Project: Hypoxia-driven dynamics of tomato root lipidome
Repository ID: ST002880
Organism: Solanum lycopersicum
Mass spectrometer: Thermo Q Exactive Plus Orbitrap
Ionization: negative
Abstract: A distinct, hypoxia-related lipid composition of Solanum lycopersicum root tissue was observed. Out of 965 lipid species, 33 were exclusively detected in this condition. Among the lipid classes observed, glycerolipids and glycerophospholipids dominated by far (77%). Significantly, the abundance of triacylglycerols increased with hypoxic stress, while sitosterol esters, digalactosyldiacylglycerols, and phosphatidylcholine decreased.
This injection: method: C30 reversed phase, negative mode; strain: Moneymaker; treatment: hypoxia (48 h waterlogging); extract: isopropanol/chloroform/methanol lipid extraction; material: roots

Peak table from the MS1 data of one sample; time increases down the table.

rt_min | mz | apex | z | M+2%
6.80 | 527.0010 | 5.7e4 | - | -
6.80 | 512.9854 | 5.7e4 | - | -
6.80 | 150.8884 | 5.0e4 | - | -
6.83 | 255.2328 | 4.8e5 | 1 | -
6.83 | 301.2385 | 3.2e5 | 1 | -
6.83 | 367.2854 | 1.7e5 | 1 | -
6.83 | 112.9878 | 1.2e5 | - | -
6.83 | 176.9123 | 9.0e4 | - | -
6.83 | 410.8428 | 6.3e4 | - | -
6.83 | 553.0909 | 5.2e4 | - | -
6.83 | 525.0040 | 5.1e4 | - | -
6.86 | 384.1611 | 1.2e5 | - | -
6.86 | 387.2478 | 5.6e4 | - | -
6.88 | 112.9904 | 5.4e4 | - | -
6.94 | 113.0230 | 2.3e5 | - | -
6.96 | 100.9245 | 4.4e5 | - | -
6.96 | 158.9681 | 1.2e5 | - | -
6.99 | 112.9806 | 1.2e5 | - | -
6.99 | 116.9232 | 8.4e4 | - | -
6.99 | 144.9276 | 7.8e4 | - | -
7.02 | 641.4270 | 7.3e4 | - | -
7.04 | 115.9149 | 1.3e5 | - | -
7.04 | 655.1592 | 1.2e5 | 1 | 52
7.04 | 545.3694 | 5.6e4 | - | -
7.04 | 401.8807 | 5.2e4 | - | -
7.04 | 781.4745 | 5.0e4 | - | -
7.07 | 382.1761 | 2.1e5 | - | -
7.07 | 112.9802 | 1.5e5 | - | -
7.07 | 313.0789 | 5.6e4 | - | -
7.10 | 113.9875 | 5.2e5 | - | -
7.10 | 281.2486 | 2.8e5 | 1 | -
7.10 | 540.1488 | 1.9e5 | 1 | -
7.10 | 596.3934 | 1.5e5 | 1 | -
7.10 | 613.3570 | 1.0e5 | 1 | -
7.10 | 410.1765 | 9.4e4 | - | -
7.10 | 424.1771 | 8.5e4 | - | -
7.10 | 397.1685 | 7.0e4 | - | -
7.10 | 613.3956 | 5.2e4 | - | -
7.12 | 117.9177 | 5.2e5 | - | -
7.12 | 327.2542 | 1.6e5 | 1 | -
7.12 | 112.9977 | 5.8e4 | - | -
7.18 | 116.9679 | 7.1e4 | - | -
7.20 | 144.9162 | 9.5e4 | - | -
7.20 | 213.9180 | 7.5e4 | - | -
7.23 | 116.9232 | 8.2e4 | - | -
7.23 | 206.8826 | 7.8e4 | - | -
7.23 | 163.8963 | 7.2e4 | - | -
7.23 | 193.9306 | 6.3e4 | - | -
7.23 | 119.9306 | 5.9e4 | - | -
7.26 | 117.9237 | 2.0e5 | - | -
7.26 | 244.8485 | 9.2e4 | - | -
7.26 | 144.8669 | 6.6e4 | - | -
7.31 | 856.5345 | 6.7e4 | - | -
7.34 | 508.3407 | 4.2e5 | 1 | -
7.34 | 115.8785 | 1.3e5 | - | -
7.34 | 144.9281 | 1.0e5 | - | -
7.34 | 116.9311 | 7.8e4 | - | -
7.36 | 115.9236 | 1.5e5 | - | -
7.36 | 119.9230 | 1.2e5 | - | -
7.36 | 203.8830 | 5.3e4 | - | -
7.39 | 100.9245 | 5.0e5 | - | -
7.39 | 433.3323 | 7.6e4 | - | -
7.39 | 823.4409 | 6.9e4 | - | -
7.42 | 115.9608 | 1.2e5 | - | -
7.42 | 116.9237 | 8.7e4 | - | -
7.42 | 144.9802 | 7.0e4 | - | -
7.42 | 116.9691 | 6.2e4 | - | -
7.44 | 117.9237 | 2.2e5 | - | -
7.44 | 112.9802 | 1.3e5 | - | -
7.47 | 627.4115 | 1.4e5 | 1 | -
7.47 | 144.8651 | 9.1e4 | - | -
7.47 | 132.9270 | 5.0e4 | - | -
7.49 | 112.9449 | 1.5e5 | - | -
7.49 | 158.9675 | 1.5e5 | - | -
7.49 | 115.8788 | 1.4e5 | - | -
7.49 | 115.9151 | 1.3e5 | - | -
7.49 | 525.3796 | 1.1e5 | - | -
7.49 | 693.3889 | 9.1e4 | 1 | -
7.49 | 398.1763 | 5.5e4 | - | -
7.49 | 407.1688 | 5.3e4 | - | -
7.55 | 248.9602 | 1.3e5 | - | -
7.55 | 159.0409 | 9.5e4 | - | -
7.55 | 116.9309 | 8.3e4 | - | -
7.57 | 115.9251 | 6.6e4 | - | -
7.57 | 119.9333 | 5.6e4 | - | -
7.60 | 465.3044 | 2.2e5 | 1 | -
7.60 | 383.2591 | 1.1e5 | - | -
7.60 | 528.1485 | 9.3e4 | 1 | -
7.60 | 269.2486 | 9.2e4 | - | -
7.63 | 158.9813 | 1.5e5 | - | -
7.63 | 340.2363 | 1.2e5 | - | -
7.63 | 403.3065 | 1.1e5 | - | -
7.63 | 194.0350 | 1.1e5 | - | -
7.63 | 274.8958 | 1.1e5 | - | -
7.63 | 477.2943 | 8.6e4 | - | -
7.63 | 315.2541 | 7.3e4 | - | -
7.63 | 211.0793 | 6.0e4 | - | -
7.63 | 457.2257 | 6.0e4 | - | -
7.65 | 456.2185 | 8.2e4 | - | -
7.65 | 639.4477 | 6.1e4 | - | -
7.68 | 514.3830 | 6.3e4 | - | -
7.73 | 190.9203 | 1.4e5 | - | -
7.73 | 112.9975 | 5.6e4 | - | -
7.76 | 213.9180 | 7.7e4 | - | -
7.76 | 341.2697 | 7.1e4 | - | -
7.79 | 513.3793 | 1.7e5 | - | -
7.79 | 693.3893 | 9.0e4 | - | -
7.81 | 613.4317 | 1.0e5 | - | -
7.81 | 116.9313 | 8.5e4 | - | -
7.84 | 561.3794 | 1.5e5 | 1 | -
7.84 | 605.4059 | 9.0e4 | 1 | -
7.87 | 641.4271 | 4.1e5 | 1 | 10
7.87 | 130.9277 | 3.3e5 | - | -
7.87 | 440.1871 | 1.2e5 | 1 | -
7.87 | 642.3467 | 8.6e4 | 1 | -
7.87 | 112.9976 | 6.2e4 | - | -
7.87 | 596.3565 | 6.0e4 | - | -
7.89 | 395.1893 | 6.6e4 | - | -
7.89 | 264.1968 | 5.2e4 | - | -
7.92 | 193.0375 | 6.6e4 | - | -
7.92 | 699.4690 | 5.0e4 | 1 | -
7.97 | 115.9605 | 1.1e5 | - | -
7.97 | 287.9036 | 7.2e4 | - | -
7.97 | 158.8921 | 6.3e4 | - | -
7.97 | 485.3483 | 5.7e4 | - | -
8.00 | 115.9149 | 1.2e5 | - | -
8.00 | 447.3480 | 5.3e4 | - | -
8.03 | 163.8963 | 8.1e4 | - | -
8.05 | 112.9460 | 1.2e5 | - | -
8.05 | 144.9162 | 1.1e5 | - | -
8.05 | 116.8869 | 6.7e4 | - | -
8.05 | 746.4975 | 5.7e4 | - | -
8.05 | 112.9975 | 5.2e4 | - | -
8.08 | 115.8779 | 1.0e5 | - | -
8.11 | 159.9380 | 5.8e4 | - | -
8.13 | 113.0231 | 2.0e5 | - | -
8.13 | 134.9205 | 2.0e5 | - | -
8.13 | 118.9350 | 1.7e5 | - | -
8.13 | 158.9812 | 1.1e5 | - | -
8.13 | 160.9900 | 9.0e4 | - | -
8.13 | 144.9785 | 8.4e4 | - | -
8.13 | 112.9975 | 6.6e4 | - | -
8.13 | 725.4847 | 5.9e4 | - | -
8.16 | 610.4088 | 1.3e5 | 1 | -
8.16 | 187.9258 | 7.4e4 | - | -
8.19 | 627.4478 | 2.8e5 | 1 | -
8.19 | 527.3954 | 1.2e5 | 1 | -
8.19 | 116.9236 | 8.6e4 | - | -
8.19 | 842.5545 | 6.3e4 | 1 | -
8.21 | 115.9150 | 1.4e5 | - | -
8.21 | 158.9674 | 1.0e5 | - | -
8.21 | 144.9167 | 9.2e4 | - | -
8.24 | 117.9177 | 5.6e5 | - | -
8.24 | 605.4058 | 2.7e5 | 1 | -
8.27 | 832.5344 | 1.1e5 | - | -
8.27 | 144.9283 | 9.2e4 | - | -
8.27 | 597.1886 | 7.1e4 | - | -
8.32 | 100.9245 | 5.5e5 | - | -
8.32 | 173.9252 | 3.5e5 | - | -
8.32 | 257.9084 | 1.7e5 | - | -
8.32 | 116.9235 | 8.2e4 | - | -
8.32 | 115.9404 | 7.8e4 | - | -
8.35 | 112.9809 | 1.3e5 | - | -
8.37 | 580.3620 | 1.4e5 | 1 | -
8.37 | 707.4044 | 1.3e5 | 1 | -
8.37 | 729.1783 | 7.9e4 | - | -
8.37 | 681.4583 | 5.4e4 | - | -
8.40 | 522.3563 | 4.2e5 | 1 | 8
8.40 | 116.8855 | 6.1e4 | - | -
8.40 | 701.4399 | 5.3e4 | - | -
8.43 | 112.9801 | 1.4e5 | - | -
8.43 | 687.5053 | 9.8e4 | 1 | -
8.43 | 144.9164 | 8.3e4 | - | -
8.43 | 144.8658 | 7.7e4 | - | -
8.45 | 115.8791 | 1.1e5 | - | -
8.45 | 951.5319 | 8.4e4 | - | -
8.45 | 781.4745 | 6.0e4 | - | -
8.48 | 825.4561 | 2.1e5 | 1 | -
8.48 | 734.4766 | 1.1e5 | 1 | -
8.48 | 112.9809 | 1.0e5 | - | -
8.48 | 923.5055 | 5.7e4 | - | -
8.48 | 754.5021 | 5.6e4 | - | -
8.53 | 744.4823 | 8.9e4 | 1 | -
8.53 | 204.8819 | 5.8e4 | - | -
8.56 | 113.9875 | 5.2e5 | - | -
8.56 | 115.9597 | 1.2e5 | - | -
8.56 | 112.9975 | 7.0e4 | - | -
8.56 | 163.9208 | 5.1e4 | - | -
8.59 | 840.5395 | 1.1e5 | 1 | -
8.61 | 327.2904 | 1.8e5 | - | -
8.61 | 729.1781 | 1.1e5 | 1 | 60
8.61 | 328.2939 | 6.6e4 | - | -
8.61 | 158.9897 | 5.1e4 | - | -
8.67 | 113.9875 | 5.2e5 | - | -
8.67 | 131.9144 | 2.7e5 | - | -
8.67 | 513.3792 | 2.3e5 | 1 | -
8.67 | 158.9812 | 1.2e5 | - | -
8.67 | 116.9235 | 8.7e4 | - | -
8.69 | 100.9245 | 4.3e5 | - | -
8.69 | 113.0230 | 2.3e5 | - | -
8.69 | 461.3635 | 1.7e5 | 1 | -
8.69 | 158.9682 | 8.3e4 | - | -
8.72 | 206.8826 | 7.5e4 | - | -
8.72 | 203.8830 | 5.0e4 | - | -
8.77 | 112.9446 | 1.5e5 | - | -
8.77 | 695.4741 | 8.2e4 | - | -
8.77 | 331.8286 | 6.0e4 | - | -
8.77 | 241.9133 | 5.2e4 | - | -
8.80 | 399.3478 | 1.8e5 | 1 | -
8.80 | 752.4867 | 9.5e4 | 1 | -
8.83 | 336.8556 | 1.2e5 | - | -
8.85 | 637.4685 | 5.0e4 | - | -
8.88 | 248.9602 | 1.8e5 | - | -
8.88 | 542.1644 | 1.8e5 | 1 | -
8.88 | 115.8797 | 1.0e5 | - | -
8.88 | 158.9103 | 9.7e4 | - | -
8.88 | 113.0241 | 9.2e4 | - | -
8.88 | 426.1928 | 7.2e4 | - | -
8.88 | 183.8970 | 6.9e4 | - | -
8.88 | 721.4200 | 6.3e4 | - | -
8.88 | 116.8868 | 6.2e4 | - | -
8.88 | 144.8667 | 6.1e4 | - | -
8.88 | 489.7879 | 5.3e4 | - | -
8.91 | 226.9780 | 4.1e5 | - | -
8.91 | 794.4980 | 2.2e5 | 1 | 12
8.91 | 112.9883 | 1.5e5 | - | -
8.91 | 334.8546 | 1.1e5 | - | -
8.91 | 399.1841 | 7.7e4 | - | -
8.91 | 639.4478 | 6.9e4 | - | -
8.91 | 116.9313 | 6.8e4 | - | -
8.91 | 412.1921 | 5.8e4 | - | -
8.93 | 117.9177 | 5.6e5 | - | -
8.93 | 130.9277 | 3.3e5 | - | -
8.93 | 333.8559 | 9.6e4 | - | -
8.93 | 116.9237 | 9.3e4 | - | -
8.93 | 112.9977 | 8.3e4 | - | -
8.93 | 330.8569 | 7.6e4 | - | -
8.93 | 144.9167 | 7.4e4 | - | -
8.93 | 280.8980 | 7.1e4 | - | -
8.96 | 527.3951 | 5.6e5 | 1 | 7
8.96 | 118.9255 | 3.2e5 | - | -
8.96 | 218.8774 | 2.0e5 | - | -
8.96 | 283.2642 | 1.7e5 | 1 | -
8.96 | 112.9800 | 1.6e5 | - | -
8.96 | 158.9814 | 1.4e5 | - | -
8.96 | 329.2699 | 1.3e5 | - | -
8.96 | 115.9149 | 1.2e5 | - | -
8.96 | 158.9689 | 1.2e5 | - | -
8.96 | 159.0390 | 1.2e5 | - | -
8.96 | 112.9895 | 8.5e4 | - | -
8.96 | 189.8882 | 8.1e4 | - | -
8.96 | 335.8560 | 7.2e4 | - | -
8.96 | 381.1950 | 6.8e4 | - | -
8.96 | 212.8489 | 5.6e4 | - | -
8.96 | 953.5470 | 5.5e4 | 1 | -
8.96 | 629.1268 | 5.1e4 | - | -
8.99 | 222.8777 | 5.0e5 | - | -
8.99 | 593.4059 | 3.6e5 | 1 | -
8.99 | 219.8781 | 3.3e5 | - | -
8.99 | 220.8769 | 3.3e5 | - | -
8.99 | 216.8790 | 2.9e5 | - | -
8.99 | 190.8875 | 1.9e5 | - | -
8.99 | 643.1785 | 1.9e5 | 1 | 16
8.99 | 224.8798 | 1.9e5 | - | -
8.99 | 158.9676 | 1.5e5 | - | -
8.99 | 187.8880 | 1.2e5 | - | -
8.99 | 115.9606 | 1.1e5 | - | -
8.99 | 192.8896 | 7.4e4 | - | -
8.99 | 150.8884 | 5.5e4 | - | -
8.99 | 329.9015 | 5.0e4 | - | -
9.01 | 186.8872 | 7.3e4 | - | -
9.01 | 193.0342 | 5.7e4 | - | -
9.04 | 655.4786 | 7.3e4 | 1 | -
9.07 | 261.9140 | 1.1e5 | - | -
9.09 | 133.9223 | 4.9e5 | - | -
9.09 | 683.4739 | 2.0e5 | 1 | -
9.12 | 619.4214 | 4.0e5 | 1 | 10
9.15 | 624.4246 | 5.4e5 | 1 | 9
9.15 | 193.0863 | 8.8e4 | - | -
9.17 | 399.3480 | 1.4e5 | 1 | -
9.20 | 158.9812 | 8.7e4 | - | -
9.23 | 145.0494 | 4.7e5 | - | -
9.23 | 117.9177 | 3.8e5 | - | -
9.23 | 706.4457 | 1.0e5 | 1 | -
9.23 | 776.5534 | 5.2e4 | 1 | -
9.25 | 837.4823 | 2.6e5 | 1 | -
9.25 | 338.8577 | 6.1e4 | - | -
9.25 | 144.9280 | 6.0e4 | - | -
9.25 | 128.0340 | 5.5e4 | - | -
9.28 | 173.9253 | 2.7e5 | - | -
9.28 | 332.8265 | 9.2e4 | - | -
9.31 | 853.4872 | 4.7e5 | 1 | 19
9.31 | 163.8963 | 6.2e4 | - | -
9.31 | 179.8914 | 5.6e4 | - | -
9.33 | 341.8572 | 1.9e5 | - | -
9.33 | 653.4633 | 7.5e4 | 1 | -
9.33 | 228.9053 | 5.6e4 | - | -
9.36 | 154.9731 | 4.9e4 | - | -
9.41 | 594.3778 | 8.7e4 | 1 | -
9.41 | 756.4824 | 5.4e4 | - | -
9.44 | 789.4796 | 3.8e5 | 1 | 14
9.44 | 820.5132 | 1.6e5 | 1 | -
9.44 | 953.5482 | 5.3e4 | - | -
9.47 | 669.4938 | 8.0e4 | - | -
9.47 | 115.9150 | 7.9e4 | - | -
9.49 | 588.4304 | 1.9e5 | 1 | -
9.49 | 669.4586 | 1.6e5 | 1 | -
9.49 | 842.5550 | 8.3e4 | 1 | -
9.49 | 608.3936 | 8.0e4 | 1 | -
9.49 | 213.9181 | 7.6e4 | - | -
9.49 | 732.4615 | 6.3e4 | 1 | -
9.49 | 332.8551 | 5.6e4 | - | -
9.52 | 257.9084 | 1.4e5 | - | -
9.52 | 200.8510 | 1.1e5 | - | -
9.52 | 333.8559 | 9.8e4 | - | -
9.52 | 816.5401 | 8.3e4 | 1 | -
9.52 | 633.4369 | 7.3e4 | - | -
9.52 | 198.8636 | 6.5e4 | - | -
9.52 | 793.5468 | 5.5e4 | - | -
9.55 | 199.8503 | 4.1e5 | - | -
9.55 | 303.8984 | 3.8e5 | 1 | 8
9.55 | 697.4897 | 3.5e5 | 1 | -
9.55 | 226.9780 | 3.4e5 | - | -
9.55 | 259.9005 | 2.3e5 | - | -
9.55 | 417.8758 | 1.1e5 | 1 | -
9.55 | 330.8569 | 8.1e4 | - | -
9.55 | 801.4557 | 7.4e4 | - | -
9.55 | 334.8546 | 7.1e4 | - | -
9.55 | 260.8992 | 7.1e4 | - | -
9.55 | 144.9791 | 6.0e4 | - | -
9.55 | 197.8558 | 5.9e4 | - | -
9.55 | 335.8560 | 5.3e4 | - | -
9.55 | 314.8607 | 5.1e4 | - | -
9.58 | 201.8583 | 1.5e5 | - | -
9.58 | 256.9062 | 1.2e5 | - | -
9.58 | 663.4033 | 1.2e5 | - | -
9.58 | 407.1686 | 9.6e4 | - | -
9.58 | 811.5941 | 8.6e4 | - | -
9.58 | 766.4750 | 5.5e4 | - | -
9.60 | 117.9177 | 4.6e5 | - | -
9.60 | 130.9277 | 2.7e5 | - | -
9.60 | 112.9457 | 1.5e5 | - | -
9.60 | 341.3061 | 1.1e5 | - | -
9.63 | 607.4217 | 2.2e5 | 1 | -
9.63 | 112.9977 | 8.7e4 | - | -
9.63 | 778.4665 | 6.1e4 | - | -
9.66 | 517.3895 | 6.0e4 | - | -
9.68 | 159.0405 | 8.0e4 | - | -
9.68 | 116.9236 | 5.8e4 | - | -
9.68 | 730.5032 | 5.1e4 | - | -
9.71 | 112.9800 | 1.7e5 | - | -
9.71 | 127.0388 | 8.9e4 | - | -
9.71 | 115.9606 | 8.7e4 | - | -
9.71 | 765.4711 | 8.7e4 | - | -
9.71 | 116.9689 | 5.1e4 | - | -
9.76 | 762.4719 | 6.1e4 | - | -
9.79 | 803.1970 | 2.7e5 | 1 | 56
9.79 | 112.9977 | 7.8e4 | - | -
9.79 | 239.0594 | 6.4e4 | - | -
9.79 | 655.4790 | 5.7e4 | - | -
9.79 | 165.0399 | 5.2e4 | - | -
9.79 | 487.3792 | 5.0e4 | - | -
9.81 | 429.2944 | 1.3e5 | 1 | -
9.81 | 369.3011 | 6.8e4 | - | -
9.81 | 728.4875 | 5.9e4 | 1 | -
9.84 | 683.4742 | 3.3e5 | 1 | -
9.86 | 619.4216 | 4.4e5 | 1 | 9
9.89 | 237.0803 | 5.3e4 | - | -
9.92 | 711.5050 | 5.6e4 | - | -
9.94 | 130.9277 | 2.7e5 | - | -
9.94 | 158.9678 | 1.1e5 | - | -
9.94 | 829.4871 | 9.9e4 | 1 | -
9.94 | 158.9811 | 9.6e4 | - | -
9.94 | 158.9087 | 8.1e4 | - | -
9.94 | 808.5136 | 7.5e4 | 1 | -
9.97 | 101.9323 | 4.8e5 | - | -
9.97 | 112.9805 | 1.6e5 | - | -
9.97 | 158.9689 | 9.6e4 | - | -
9.97 | 113.0243 | 8.1e4 | - | -
9.97 | 383.3168 | 6.8e4 | - | -
9.97 | 144.9162 | 6.5e4 | - | -
9.97 | 144.9174 | 5.9e4 | - | -
9.97 | 871.1841 | 5.8e4 | - | -
9.97 | 955.5631 | 5.1e4 | - | -
10.00 | 257.9085 | 1.1e5 | - | -
10.00 | 144.9586 | 8.2e4 | - | -
10.00 | 144.8654 | 7.3e4 | - | -
10.00 | 144.9278 | 6.3e4 | - | -
10.00 | 200.8841 | 4.9e4 | - | -
10.03 | 199.8503 | 2.9e5 | 1 | -
10.03 | 160.9344 | 1.3e5 | - | -
10.03 | 115.9236 | 1.1e5 | - | -
10.03 | 158.9816 | 1.1e5 | - | -
10.03 | 201.8584 | 1.0e5 | - | -
10.03 | 590.4463 | 1.0e5 | 1 | -
10.03 | 730.5119 | 8.8e4 | - | -
10.03 | 332.8263 | 8.5e4 | - | -
10.03 | 604.4620 | 8.1e4 | 1 | -
10.03 | 158.9898 | 7.8e4 | - | -
10.03 | 417.8757 | 7.6e4 | - | -
